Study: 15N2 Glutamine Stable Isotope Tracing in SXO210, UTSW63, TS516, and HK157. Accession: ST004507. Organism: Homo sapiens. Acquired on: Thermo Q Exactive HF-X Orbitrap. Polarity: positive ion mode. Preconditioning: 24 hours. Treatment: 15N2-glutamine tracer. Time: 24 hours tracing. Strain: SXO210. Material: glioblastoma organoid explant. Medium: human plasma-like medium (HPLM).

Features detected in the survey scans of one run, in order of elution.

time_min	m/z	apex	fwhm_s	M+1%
5.26	400.243	4.0e4	15	-
5.28	222.148	1.1e5	8	-
5.28	209.041	1.0e5	36	-
5.28	445.163	5.3e4	19	-
5.28	365.206	4.9e4	17	-
5.28	224.127	4.1e4	12	-
5.30	164.091	4.9e5	27	-
5.30	138.049	1.7e5	13	-
5.30	113.047	1.0e5	9	-
5.30	233.914	9.5e4	16	-
5.30	274.164	7.5e4	21	-
5.30	383.216	6.6e4	17	-
5.30	438.377	6.2e4	19	-
5.30	212.037	5.8e4	17	-
5.30	393.171	5.6e4	10	-
5.30	257.149	5.5e4	13	-
5.30	169.097	5.2e4	8	-
5.30	200.164	4.1e4	8	-
5.32	104.107	7.2e5	6	-
5.32	196.094	1.2e5	9	-
5.32	157.170	1.1e5	17	-
5.32	209.012	5.8e4	19	-
5.32	260.906	5.7e4	13	-
5.32	162.058	5.1e4	5	-
5.34	144.982	1.1e6	12	-
5.34	105.042	1.3e5	22	-
5.34	174.112	1.1e5	17	-
5.34	235.912	9.2e4	20	-
5.34	164.108	9.1e4	13	-
5.34	236.164	6.0e4	10	-
5.34	139.075	5.7e4	5	-
5.34	430.378	4.7e4	8	-
5.34	505.219	3.9e4	15	-
5.36	102.091	1.3e6	9	5
5.36	114.091	7.3e5	28	-
5.36	146.980	4.2e5	27	-
5.36	128.107	9.3e4	8	-
5.36	348.237	8.9e4	9	-
5.36	156.102	8.3e4	19	-
5.36	440.357	5.2e4	16	-
5.36	132.065	5.2e4	14	-
5.36	283.174	4.3e4	9	-
5.36	305.302	4.1e4	8	-
5.38	326.279	7.8e4	16	-
5.38	322.909	7.6e4	8	-
5.38	162.899	5.6e4	15	-
5.38	168.113	4.9e4	15	-
5.38	136.112	4.4e4	16	-
5.39	139.097	5.7e4	13	-
5.39	146.925	4.8e4	9	-
5.39	121.064	4.4e4	15	-
5.39	250.891	4.2e4	15	-
5.39	189.113	3.9e4	8	-
5.39	399.248	3.9e4	17	-
5.41	144.982	1.1e6	6	-
5.41	304.211	7.8e4	10	-
5.41	157.133	5.6e4	20	-
5.43	212.100	1.6e5	17	-
5.43	76.076	1.6e5	7	-
5.43	175.089	5.5e4	19	-
5.43	266.865	4.5e4	12	-
5.45	134.081	1.6e6	8	2
5.45	124.087	1.3e6	17	-
5.45	129.066	4.9e5	7	-
5.45	127.072	1.5e5	12	-
5.45	212.104	7.7e4	6	-
5.47	111.091	1.4e5	36	-
5.47	166.107	1.2e5	23	-
5.47	182.032	3.7e4	12	-
5.49	114.091	7.8e5	83	-
5.49	87.044	4.9e5	13	-
5.49	212.101	1.1e5	9	-
5.49	120.084	9.0e4	6	-
5.49	212.152	5.4e4	17	-
5.49	164.128	5.0e4	16	-
5.49	158.081	4.4e4	19	-
5.51	121.077	2.4e5	8	-
5.51	262.200	2.0e5	15	-
5.51	271.142	1.1e5	8	-
5.51	97.076	1.0e5	26	-
5.51	113.107	7.7e4	14	-
5.51	127.086	4.6e4	16	-
5.51	129.102	4.5e4	16	-
5.53	103.054	1.1e6	8	-
5.53	106.086	4.2e5	13	-
5.53	102.128	3.7e5	13	-
5.53	213.123	2.3e5	40	-
5.53	107.049	1.8e5	7	-
5.53	131.049	1.3e5	6	-
5.53	194.117	1.1e5	8	-
5.53	161.164	1.0e5	10	-
5.53	140.002	9.9e4	13	-
5.55	263.167	2.2e5	9	-
5.55	144.080	1.9e5	7	-
5.55	169.133	1.1e5	5	-
5.57	167.083	4.3e5	13	-
5.57	204.994	3.4e5	8	-
5.59	160.901	3.6e5	29	-
5.61	225.248	1.0e6	6	-
5.61	204.157	4.5e5	5	-
5.63	204.893	6.9e5	8	-
5.63	203.357	6.4e5	6	-
5.65	118.083	1.2e6	11	-
5.65	118.078	4.4e5	11	-
5.66	407.237	1.5e6	6	-
5.66	225.250	1.5e6	10	-
5.66	176.139	1.1e6	14	-
5.66	257.146	6.9e5	5	-
5.66	292.072	6.9e5	11	-
5.66	456.124	5.9e5	10	-
5.66	158.040	2.8e5	11	-
5.66	77.815	2.7e5	14	-
5.66	203.323	2.5e5	7	-
5.66	136.096	2.0e5	11	-
5.68	226.104	1.2e6	8	-
5.68	235.164	9.6e5	7	-
5.68	300.469	5.5e5	10	-
5.68	332.095	4.6e5	13	-
5.68	126.055	3.8e5	14	-
5.68	77.860	3.1e5	14	-
5.68	202.925	2.4e5	13	-
5.70	313.050	8.2e5	11	-
5.70	235.201	5.7e5	8	-
5.70	223.063	3.1e5	9	-
5.70	199.180	3.1e5	26	-
5.70	119.083	3.1e5	10	-
5.72	559.148	7.5e5	8	-
5.72	166.122	5.7e5	6	-
5.72	242.078	4.8e5	11	-
5.72	159.027	2.5e5	9	-
5.74	83.061	2.6e5	6	-
5.76	162.129	9.1e5	8	-
5.76	329.024	5.5e5	11	-
5.76	187.126	3.1e5	10	-
5.76	161.133	2.4e5	5	-
5.76	72.081	2.3e5	14	-
5.76	130.122	2.2e5	6	-
5.76	90.055	1.9e5	13	-
5.76	114.066	1.7e5	25	-
5.78	185.164	4.7e5	11	-
5.78	202.107	3.0e5	7	-
5.78	105.042	2.5e5	24	-
5.78	116.107	2.2e5	8	-
5.82	118.120	6.8e5	8	-
5.82	204.115	6.6e5	5	-
5.82	118.111	4.5e5	7	-
5.82	242.099	4.1e5	8	-
5.82	118.133	2.1e5	7	-
5.82	264.081	8.6e4	6	-
5.84	166.107	4.4e5	10	-
5.86	95.060	9.4e5	16	-
5.86	111.091	5.4e5	10	-
5.86	161.164	2.9e5	10	-
5.86	86.060	1.6e5	22	-
5.86	152.107	1.2e5	6	-
5.89	335.105	7.1e5	9	23
5.89	104.992	3.2e5	14	-
5.89	262.110	1.2e5	8	-
5.89	297.081	9.8e4	5	-
5.89	208.918	8.6e4	8	-
5.89	184.002	8.4e4	3	-
5.89	192.944	6.8e4	6	-
5.89	213.094	4.3e4	27	-
5.91	107.967	3.9e5	9	-
5.91	123.941	2.0e5	8	-
5.91	148.097	1.2e5	10	-
5.91	293.895	7.3e4	6	-
5.91	319.054	7.0e4	8	-
5.91	388.253	4.5e4	12	-
5.91	283.174	4.5e4	13	-
5.93	138.054	1.3e5	8	-
5.93	155.081	9.4e4	20	-
5.93	225.029	7.4e4	8	-
5.93	81.070	7.3e4	8	-
5.93	193.002	6.6e4	3	-
5.93	94.065	6.2e4	8	-
5.93	484.383	4.4e4	17	-
5.93	115.094	3.7e4	31	-
5.95	125.107	1.4e5	12	-
5.95	139.914	1.2e5	8	-
5.95	133.133	1.1e5	7	-
5.95	163.933	4.5e4	12	-
5.97	134.117	4.0e5	46	-
5.97	87.092	1.3e5	17	-
5.97	141.102	4.1e4	13	-
5.97	178.035	4.0e4	38	-
5.97	212.152	3.8e4	10	-
5.99	140.002	5.9e5	12	-
5.99	110.060	5.2e4	15	-
5.99	141.066	4.1e4	23	-
6.01	111.039	6.8e4	24	-
6.01	206.066	5.3e4	10	-
6.01	220.971	4.2e4	20	-
6.03	90.091	1.2e6	18	-
6.03	160.901	5.2e5	8	-
6.03	190.107	4.0e4	10	-
6.05	160.096	1.0e5	16	-
6.05	197.001	9.8e4	8	-
6.05	222.083	4.9e4	25	-
6.05	194.153	4.2e4	12	-
